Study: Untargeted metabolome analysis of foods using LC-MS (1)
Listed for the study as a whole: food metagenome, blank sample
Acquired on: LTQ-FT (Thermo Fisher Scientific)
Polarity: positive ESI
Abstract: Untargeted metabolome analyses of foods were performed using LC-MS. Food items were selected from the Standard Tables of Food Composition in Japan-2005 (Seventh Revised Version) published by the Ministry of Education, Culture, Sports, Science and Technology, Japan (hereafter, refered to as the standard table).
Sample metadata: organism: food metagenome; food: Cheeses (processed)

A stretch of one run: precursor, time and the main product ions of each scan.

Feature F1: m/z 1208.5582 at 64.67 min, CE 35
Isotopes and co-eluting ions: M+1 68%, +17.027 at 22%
ions = [
    (551.555,260),
    (716.535,131),
    (726.552,195),
    (735.328,432),
    (896.725,463),
    (898.435,196),
    (902.542,606),
    (916.292,191),
    (1020.989,215),
    (1035.006,287),
    (1043.410,292),
    (1058.633,135),
    (1068.348,313),
    (1070.010,337),
    (1121.459,394),
    (1122.660,67),
    (1140.717,255),
    (1157.052,226),
    (1166.584,1000),
    (1172.071,502),
    (1176.814,307)
]

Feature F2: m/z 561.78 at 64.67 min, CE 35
ions = [
    (207.779,44),
    (245.009,30),
    (265.282,47),
    (317.122,56),
    (388.059,97),
    (391.342,57),
    (428.374,50),
    (429.948,47),
    (434.464,80),
    (436.349,60),
    (468.868,37),
    (471.273,38),
    (479.255,1000),
    (491.414,258),
    (503.711,55),
    (520.242,25),
    (524.979,82),
    (526.977,31),
    (527.669,32),
    (539.823,36),
    (543.198,45),
    (544.366,210)
]

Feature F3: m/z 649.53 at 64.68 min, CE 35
ions = [
    (184.038,1000),
    (232.838,171),
    (271.295,415),
    (293.185,138),
    (311.336,261),
    (427.407,357),
    (452.501,260),
    (469.554,160),
    (477.061,127),
    (489.298,249),
    (495.250,206),
    (518.089,453),
    (533.692,150),
    (539.659,88),
    (551.045,78),
    (557.383,175),
    (561.527,127),
    (565.488,186),
    (570.538,176),
    (575.259,348),
    (589.278,412),
    (602.818,183),
    (631.264,517),
    (632.233,218)
]

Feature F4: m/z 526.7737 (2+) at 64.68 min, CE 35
ions = [
    (244.088,87),
    (294.947,61),
    (316.273,81),
    (318.331,193),
    (347.328,100),
    (365.287,130),
    (430.195,72),
    (444.288,296),
    (469.544,152),
    (471.241,209),
    (491.291,605),
    (508.232,408),
    (509.253,142),
    (517.597,153),
    (562.258,1000),
    (582.417,312),
    (584.771,60),
    (623.958,92),
    (659.113,66),
    (674.847,77),
    (695.691,170),
    (735.307,195),
    (740.452,307),
    (788.483,130),
    (809.551,303),
    (810.256,114),
    (887.490,989),
    (888.488,238)
]

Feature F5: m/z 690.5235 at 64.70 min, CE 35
ions = [
    (256.866,37),
    (435.351,20),
    (475.503,31),
    (497.196,21),
    (507.457,30),
    (511.520,60),
    (545.414,21),
    (549.490,1000),
    (580.039,35),
    (590.490,27),
    (609.378,29),
    (636.246,40),
    (655.094,73),
    (659.090,80),
    (672.108,55)
]

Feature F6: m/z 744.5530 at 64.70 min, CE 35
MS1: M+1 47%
ions = [
    (324.930,52),
    (341.383,27),
    (600.824,34),
    (603.668,184),
    (604.510,1000),
    (605.209,98),
    (609.472,228),
    (610.463,31),
    (614.158,32),
    (688.637,26),
    (709.677,74),
    (717.407,26),
    (720.646,103),
    (727.506,64)
]

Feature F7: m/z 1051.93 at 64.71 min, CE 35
ions = [
    (512.268,471),
    (787.462,148),
    (829.378,186),
    (874.264,632),
    (875.045,896),
    (885.852,430),
    (889.411,515),
    (922.570,632),
    (935.465,201),
    (937.644,184),
    (944.483,430),
    (955.300,929),
    (1012.797,209),
    (1017.571,1000),
    (1034.568,209)
]

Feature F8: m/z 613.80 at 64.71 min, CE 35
ions = [
    (285.188,375),
    (329.193,527),
    (337.018,344),
    (368.038,229),
    (381.996,213),
    (421.351,260),
    (426.329,537),
    (440.171,336),
    (446.807,995),
    (471.391,225),
    (478.068,385),
    (481.512,596),
    (482.162,718),
    (492.454,206),
    (523.097,358),
    (531.782,258),
    (533.529,413),
    (547.833,339),
    (553.738,614),
    (567.065,137),
    (567.734,182),
    (574.463,195),
    (577.287,414),
    (578.366,582),
    (583.440,370),
    (595.434,1000),
    (596.096,313),
    (596.763,184)
]

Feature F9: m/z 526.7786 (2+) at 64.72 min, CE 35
ions = [
    (244.293,131),
    (247.154,159),
    (318.144,80),
    (342.828,99),
    (430.298,187),
    (435.859,172),
    (444.336,317),
    (453.598,76),
    (465.827,86),
    (469.538,140),
    (471.341,91),
    (491.467,573),
    (504.160,77),
    (508.075,439),
    (509.109,262),
    (518.272,131),
    (550.723,75),
    (562.318,667),
    (567.320,108),
    (582.488,139),
    (654.511,76),
    (735.481,215),
    (740.528,245),
    (741.448,226),
    (788.252,243),
    (809.448,138),
    (887.568,1000),
    (888.490,168)
]

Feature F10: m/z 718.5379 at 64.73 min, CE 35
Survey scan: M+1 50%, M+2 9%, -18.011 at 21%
ions = [
    (576.858,62),
    (577.649,1000),
    (632.932,21)
]

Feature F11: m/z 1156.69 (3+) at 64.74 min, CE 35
ions = [
    (1218.670,48),
    (1241.402,40),
    (1256.008,65),
    (1286.943,88),
    (1847.017,42),
    (1848.177,53),
    (1858.945,152),
    (1860.121,214),
    (1894.382,74),
    (1906.368,62),
    (1927.647,68),
    (1950.544,164),
    (1951.789,469),
    (1953.762,250),
    (1958.502,34),
    (1962.585,33),
    (1967.111,85),
    (1968.407,152),
    (1970.232,120),
    (1975.368,1000),
    (1976.499,46),
    (1978.825,136),
    (1979.651,41),
    (1980.877,39),
    (1984.980,71),
    (1995.127,36),
    (1997.969,44),
    (1999.445,300)
]

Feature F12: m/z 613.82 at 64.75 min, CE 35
ions = [
    (228.176,407),
    (294.087,648),
    (368.212,278),
    (482.781,295),
    (491.914,445),
    (492.934,188),
    (517.342,328),
    (552.998,132),
    (559.588,1000),
    (577.339,237),
    (595.593,762),
    (596.880,610)
]

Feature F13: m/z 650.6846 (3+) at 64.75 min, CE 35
ions = [
    (219.025,65),
    (247.064,92),
    (318.032,42),
    (485.138,55),
    (545.130,62),
    (568.161,47),
    (568.980,149),
    (615.269,50),
    (632.545,56),
    (788.446,49),
    (816.973,763),
    (817.595,1000),
    (818.473,42),
    (852.514,731),
    (853.115,839),
    (1038.239,60),
    (1847.307,81),
    (1862.667,100),
    (1868.238,227),
    (1898.698,98),
    (1900.436,252),
    (1913.198,465),
    (1928.291,334),
    (1929.384,73),
    (1930.717,480),
    (1936.255,280),
    (1940.624,54),
    (1942.483,140)
]

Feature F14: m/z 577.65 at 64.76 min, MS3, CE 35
ions = [
    (175.056,103),
    (239.032,1000),
    (247.216,395),
    (251.148,170),
    (265.295,806),
    (294.426,39),
    (321.246,97),
    (339.456,79)
]

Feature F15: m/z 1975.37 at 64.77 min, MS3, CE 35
ions = [
    (1842.699,36),
    (1861.836,53),
    (1871.493,50),
    (1887.582,28),
    (1923.099,49),
    (1930.582,412),
    (1942.963,55),
    (1951.531,57),
    (1965.936,74),
    (1970.015,1000),
    (1972.529,135)
]

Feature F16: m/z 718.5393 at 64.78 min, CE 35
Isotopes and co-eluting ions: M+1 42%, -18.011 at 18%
ions = [
    (577.479,1000)
]

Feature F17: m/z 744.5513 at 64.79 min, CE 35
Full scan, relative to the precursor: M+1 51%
ions = [
    (597.331,21),
    (603.555,1000),
    (679.170,32),
    (705.958,28),
    (726.373,23)
]

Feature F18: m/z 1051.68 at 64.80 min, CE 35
ions = [
    (369.231,200),
    (493.558,44),
    (540.864,100),
    (702.851,44),
    (742.109,257),
    (788.796,485),
    (807.556,115),
    (856.395,278),
    (907.731,149),
    (955.564,140),
    (991.513,370),
    (997.243,167),
    (1036.029,1000)
]

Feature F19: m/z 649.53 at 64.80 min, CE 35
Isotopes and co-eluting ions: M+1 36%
ions = [
    (183.917,1000),
    (290.103,22),
    (315.133,67),
    (348.311,102),
    (374.345,37),
    (392.398,25),
    (414.213,25),
    (438.041,306),
    (441.269,102),
    (461.354,132),
    (471.188,54),
    (516.272,142),
    (521.699,59),
    (568.209,205),
    (596.823,121),
    (600.157,200),
    (602.729,84),
    (607.234,96),
    (611.008,72),
    (614.226,150),
    (618.070,263),
    (631.183,648),
    (631.954,64),
    (638.601,387)
]

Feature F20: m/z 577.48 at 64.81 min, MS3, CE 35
ions = [
    (239.199,629),
    (247.247,70),
    (265.236,1000),
    (293.237,113),
    (295.163,136),
    (303.248,200),
    (503.308,326)
]

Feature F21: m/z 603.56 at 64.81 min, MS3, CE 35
ions = [
    (177.156,442),
    (189.014,108),
    (247.298,763),
    (265.087,1000),
    (338.701,696),
    (471.337,174),
    (519.473,134),
    (525.908,98)
]

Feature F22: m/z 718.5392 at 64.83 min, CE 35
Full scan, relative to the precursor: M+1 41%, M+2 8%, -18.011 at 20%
ions = [
    (576.216,47),
    (577.562,1000)
]

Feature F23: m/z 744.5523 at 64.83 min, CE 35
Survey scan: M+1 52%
ions = [
    (603.621,1000),
    (726.118,25)
]

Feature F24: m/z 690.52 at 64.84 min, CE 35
ions = [
    (273.102,27),
    (276.977,52),
    (429.825,27),
    (432.090,51),
    (539.639,20),
    (542.919,58),
    (549.538,1000),
    (550.889,60),
    (567.807,31),
    (569.116,62),
    (576.810,71),
    (587.311,109),
    (630.893,172),
    (634.263,135),
    (642.279,29),
    (644.755,98),
    (646.350,121),
    (653.466,27),
    (657.858,33),
    (672.342,460),
    (673.823,25)
]

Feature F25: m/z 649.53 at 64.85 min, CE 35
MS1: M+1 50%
ions = [
    (184.001,639),
    (284.221,126),
    (319.258,37),
    (321.162,79),
    (325.366,103),
    (330.177,205),
    (393.429,116),
    (419.269,36),
    (459.337,142),
    (489.330,136),
    (500.239,119),
    (506.400,136),
    (523.839,130),
    (526.348,276),
    (532.357,77),
    (545.675,55),
    (550.994,100),
    (569.005,341),
    (575.063,77),
    (589.151,90),
    (599.698,1000),
    (610.812,61),
    (613.048,212),
    (614.228,72),
    (630.743,179),
    (631.784,563),
    (632.700,137),
    (639.598,191)
]

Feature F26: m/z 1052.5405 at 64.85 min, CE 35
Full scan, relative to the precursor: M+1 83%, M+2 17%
ions = [
    (326.168,56),
    (471.104,42),
    (562.517,168),
    (570.383,105),
    (596.233,22),
    (623.548,51),
    (638.384,35),
    (643.293,52),
    (717.096,44),
    (719.596,26),
    (735.371,1000),
    (760.451,21),
    (782.509,22),
    (788.562,86),
    (806.383,242),
    (809.653,46),
    (887.534,712),
    (888.815,36),
    (905.608,24),
    (970.245,25),
    (1018.681,23),
    (1034.635,33),
    (1040.004,40)
]

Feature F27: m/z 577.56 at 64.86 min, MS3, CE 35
ions = [
    (239.291,429),
    (247.097,476),
    (265.319,1000),
    (367.203,100),
    (503.783,83)
]

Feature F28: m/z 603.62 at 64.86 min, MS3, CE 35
ions = [
    (189.234,41),
    (190.983,72),
    (247.234,503),
    (265.220,1000),
    (303.406,74),
    (310.306,429),
    (319.332,52),
    (590.445,101)
]

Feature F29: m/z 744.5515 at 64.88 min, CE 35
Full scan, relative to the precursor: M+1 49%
ions = [
    (480.383,22),
    (520.629,25),
    (603.522,1000)
]

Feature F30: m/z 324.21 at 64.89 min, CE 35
ions = [
    (212.159,34),
    (268.156,1000)
]
